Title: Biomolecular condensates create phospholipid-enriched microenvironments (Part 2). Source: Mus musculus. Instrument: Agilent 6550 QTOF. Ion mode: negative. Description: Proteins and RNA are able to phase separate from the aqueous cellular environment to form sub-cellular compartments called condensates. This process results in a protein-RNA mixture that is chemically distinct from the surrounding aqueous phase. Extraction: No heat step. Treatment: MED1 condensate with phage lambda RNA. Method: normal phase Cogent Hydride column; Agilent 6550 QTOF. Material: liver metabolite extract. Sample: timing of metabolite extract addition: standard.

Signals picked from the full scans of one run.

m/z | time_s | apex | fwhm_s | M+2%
61.988 | 245 | 1.7e5 | 36 | -
161.046 | 245 | 9.8e4 | 41 | -
101.024 | 245 | 5.5e4 | 42 | -
71.014 | 245 | 5.3e4 | 40 | -
280.981 | 246 | 1.4e5 | 56 | -
317.002 | 246 | 4.9e4 | 65 | -
148.992 | 246 | 4.8e4 | 69 | -
235.070 | 247 | 1.5e5 | 46 | -
291.153 | 248 | 1.3e6 | 44 | -
221.012 | 252 | 4.8e4 | 70 | -
195.052 | 265 | 1.5e6 | 29 | 2
211.022 | 276 | 5.0e4 | 18 | -
393.011 | 281 | 5.7e4 | 198 | -
389.014 | 282 | 4.8e4 | 194 | -
135.030 | 284 | 5.9e4 | 31 | -
116.929 | 286 | 5.6e5 | 203 | -
392.011 | 287 | 1.8e5 | 183 | -
94.994 | 289 | 1.0e5 | 81 | -
117.929 | 289 | 7.0e4 | 202 | -
310.902 | 290 | 7.5e4 | 38 | -
194.906 | 291 | 1.8e5 | 67 | -
232.925 | 292 | 5.2e5 | 56 | -
292.892 | 292 | 1.4e5 | 36 | -
621.130 | 292 | 9.6e4 | 54 | -
605.156 | 292 | 4.9e4 | 54 | -
289.278 | 294 | 4.6e4 | 12 | -
233.925 | 295 | 9.0e4 | 40 | -
391.009 | 296 | 8.1e5 | 181 | -
292.946 | 296 | 8.3e4 | 41 | -
234.923 | 298 | 6.9e4 | 55 | -
291.153 | 299 | 1.2e6 | 13 | -
125.001 | 312 | 1.7e5 | 18 | -
286.061 | 314 | 9.0e6 | 16 | 5
578.152 | 314 | 1.4e6 | 17 | 9
166.019 | 314 | 9.9e5 | 15 | -
573.128 | 314 | 2.5e5 | 14 | 13
860.195 | 314 | 5.4e4 | 13 | -
168.015 | 314 | 5.0e4 | 17 | -
145.039 | 322 | 1.6e6 | 66 | -
123.044 | 322 | 2.7e5 | 75 | -
115.921 | 323 | 1.7e5 | 142 | -
145.540 | 324 | 1.7e5 | 76 | -
158.106 | 324 | 5.0e4 | 70 | -
130.945 | 326 | 1.0e5 | 141 | -
132.924 | 326 | 4.8e4 | 274 | -
100.934 | 331 | 7.1e4 | 143 | -
289.284 | 357 | 6.1e4 | 5 | -
170.991 | 367 | 5.9e4 | 72 | -
306.041 | 368 | 4.9e4 | 34 | -
144.995 | 370 | 5.0e4 | 82 | -
621.130 | 373 | 1.0e5 | 73 | -
289.295 | 373 | 6.3e4 | 12 | -
605.156 | 377 | 5.0e4 | 73 | -
152.987 | 391 | 2.9e5 | 9 | -
138.985 | 394 | 1.0e5 | 34 | -
124.008 | 399 | 1.0e6 | 11 | 5
791.142 | 399 | 9.9e4 | 14 | -
249.022 | 399 | 7.9e4 | 7 | -
416.099 | 400 | 6.2e5 | 18 | 7
916.156 | 400 | 7.8e4 | 12 | -
666.127 | 401 | 5.5e4 | 15 | -
289.292 | 410 | 6.7e4 | 13 | -
152.987 | 411 | 1.4e5 | 17 | -
291.153 | 419 | 1.8e6 | 109 | -
305.045 | 424 | 7.0e4 | 29 | -
537.134 | 425 | 2.8e5 | 9 | -
245.044 | 425 | 1.4e5 | 9 | -
135.030 | 427 | 7.6e4 | 18 | -
291.152 | 434 | 1.8e6 | 26 | -
112.938 | 434 | 1.4e5 | 37 | -
289.286 | 434 | 7.0e4 | 12 | -
405.028 | 435 | 7.2e4 | 37 | -
578.151 | 447 | 7.8e4 | 27 | -
286.061 | 448 | 9.5e4 | 27 | -
335.049 | 453 | 8.2e5 | 9 | -
315.042 | 453 | 3.2e5 | 13 | -
73.040 | 453 | 5.7e4 | 8 | -
161.021 | 453 | 5.6e5 | 9 | -
117.031 | 453 | 7.9e4 | 9 | -
289.287 | 462 | 7.0e4 | 4 | -
273.073 | 469 | 1.2e5 | 330 | -
291.086 | 470 | 2.4e7 | 365 | 3
247.094 | 470 | 1.6e5 | 306 | -
606.075 | 483 | 4.0e5 | 22 | -
333.040 | 489 | 5.8e4 | 42 | -
565.048 | 492 | 3.2e5 | 29 | -
302.534 | 492 | 5.2e4 | 23 | -
164.072 | 493 | 1.1e5 | 8 | -
333.056 | 495 | 1.6e5 | 6 | -
625.148 | 495 | 4.8e4 | 6 | -
621.130 | 497 | 1.3e5 | 117 | -
605.156 | 497 | 7.1e4 | 116 | -
180.067 | 499 | 1.1e5 | 8 | -
369.061 | 501 | 1.7e5 | 65 | -
145.039 | 503 | 2.4e5 | 64 | -
560.140 | 504 | 5.7e4 | 6 | -
572.080 | 505 | 3.4e5 | 15 | -
160.026 | 507 | 1.3e6 | 8 | -
116.036 | 507 | 8.1e4 | 8 | -
174.041 | 510 | 4.0e5 | 11 | -
123.044 | 510 | 5.1e4 | 50 | -
351.050 | 511 | 2.2e5 | 67 | -
348.088 | 512 | 5.4e5 | 7 | -
171.067 | 513 | 1.9e5 | 10 | -
190.036 | 513 | 4.5e4 | 6 | -
664.117 | 515 | 1.5e5 | 19 | -
133.015 | 516 | 3.9e6 | 7 | 1
115.004 | 516 | 1.8e5 | 7 | -
130.088 | 517 | 3.4e5 | 7 | -
236.989 | 517 | 1.1e5 | 9 | -
147.030 | 521 | 5.4e5 | 7 | -
88.988 | 521 | 1.6e5 | 17 | -
129.019 | 521 | 6.6e4 | 7 | -
313.065 | 523 | 5.1e4 | 52 | -
194.906 | 524 | 1.7e5 | 87 | -
73.029 | 527 | 7.9e4 | 10 | -
117.020 | 528 | 1.5e6 | 10 | -
272.089 | 528 | 4.5e5 | 12 | -
273.084 | 528 | 7.7e4 | 4 | -
130.088 | 529 | 1.8e5 | 8 | -
190.037 | 531 | 1.6e6 | 11 | -
176.057 | 531 | 3.0e5 | 11 | -
172.026 | 531 | 6.6e4 | 11 | -
329.039 | 534 | 1.1e5 | 49 | -
231.063 | 534 | 1.0e5 | 8 | -
864.575 | 534 | 4.6e4 | 8 | -
547.820 | 535 | 7.3e4 | 8 | -
273.075 | 535 | 6.5e4 | 12 | -
468.130 | 537 | 2.4e5 | 6 | -
535.820 | 538 | 5.8e4 | 9 | -
840.575 | 538 | 4.8e4 | 8 | -
307.115 | 540 | 1.3e5 | 6 | -
354.059 | 541 | 6.2e4 | 7 | -
340.046 | 545 | 1.5e5 | 15 | -
262.069 | 546 | 1.2e7 | 14 | 2
218.079 | 546 | 5.5e5 | 14 | -
558.065 | 546 | 2.7e5 | 25 | -
361.994 | 546 | 2.3e5 | 12 | 7
322.035 | 546 | 1.5e5 | 15 | -
187.073 | 546 | 1.0e5 | 16 | -
525.143 | 546 | 6.5e4 | 9 | -
816.575 | 547 | 6.8e4 | 9 | -
360.036 | 548 | 2.3e6 | 13 | 7
188.057 | 549 | 1.4e6 | 7 | -
438.013 | 549 | 7.4e4 | 15 | 15
420.003 | 549 | 6.4e4 | 14 | -
629.134 | 550 | 1.0e5 | 12 | -
286.024 | 550 | 5.0e4 | 7 | -
132.031 | 555 | 4.1e5 | 11 | -
389.052 | 556 | 1.2e6 | 32 | 7
132.924 | 556 | 5.0e4 | 134 | -
115.921 | 557 | 1.8e5 | 132 | -
130.945 | 557 | 1.0e5 | 134 | -
203.068 | 557 | 5.0e4 | 10 | -
116.072 | 558 | 2.4e5 | 8 | -
258.039 | 558 | 5.0e4 | 8 | -
376.103 | 559 | 1.8e5 | 6 | -
131.035 | 559 | 5.2e4 | 8 | -
100.934 | 560 | 7.1e4 | 129 | -
96.960 | 562 | 2.6e6 | 37 | -
352.997 | 562 | 4.1e5 | 10 | 61
356.994 | 562 | 1.7e5 | 9 | 11
270.926 | 563 | 5.9e4 | 31 | -
468.130 | 564 | 3.7e5 | 10 | 7
98.957 | 565 | 1.1e5 | 38 | -
252.915 | 566 | 2.4e5 | 31 | -
174.938 | 567 | 2.2e6 | 32 | -
176.935 | 567 | 1.7e5 | 32 | -
175.938 | 567 | 1.3e5 | 32 | -
816.139 | 567 | 8.1e4 | 8 | 50
695.014 | 568 | 8.3e4 | 11 | 82
639.093 | 569 | 1.1e5 | 12 | 49
350.999 | 569 | 9.9e4 | 16 | -
173.997 | 569 | 9.4e4 | 16 | -
347.004 | 570 | 1.5e6 | 15 | 38
172.999 | 570 | 2.2e5 | 16 | -
384.960 | 572 | 6.9e4 | 17 | 46
155.002 | 573 | 2.4e5 | 135 | 8
60.017 | 573 | 4.6e4 | 139 | -
172.958 | 575 | 2.3e5 | 57 | -
558.924 | 575 | 7.3e4 | 13 | 51
315.042 | 576 | 8.4e5 | 27 | 3
335.048 | 576 | 5.6e5 | 29 | -
340.001 | 576 | 3.1e5 | 20 | 11
116.928 | 576 | 1.5e5 | 76 | -
234.923 | 576 | 1.1e5 | 55 | -
293.892 | 576 | 8.2e4 | 16 | -
154.949 | 576 | 4.7e4 | 55 | -
232.925 | 577 | 7.4e5 | 53 | -
292.892 | 577 | 3.8e5 | 34 | -
310.902 | 577 | 2.6e5 | 34 | 18
343.996 | 577 | 2.2e5 | 25 | -
246.941 | 577 | 1.6e5 | 52 | -
233.925 | 577 | 1.2e5 | 54 | -
370.869 | 577 | 8.1e4 | 11 | 25
294.890 | 577 | 6.3e4 | 16 | -
292.946 | 578 | 1.4e5 | 53 | 16
336.899 | 578 | 6.9e4 | 11 | 17
59.014 | 579 | 1.8e6 | 149 | -
118.051 | 579 | 2.0e5 | 7 | -
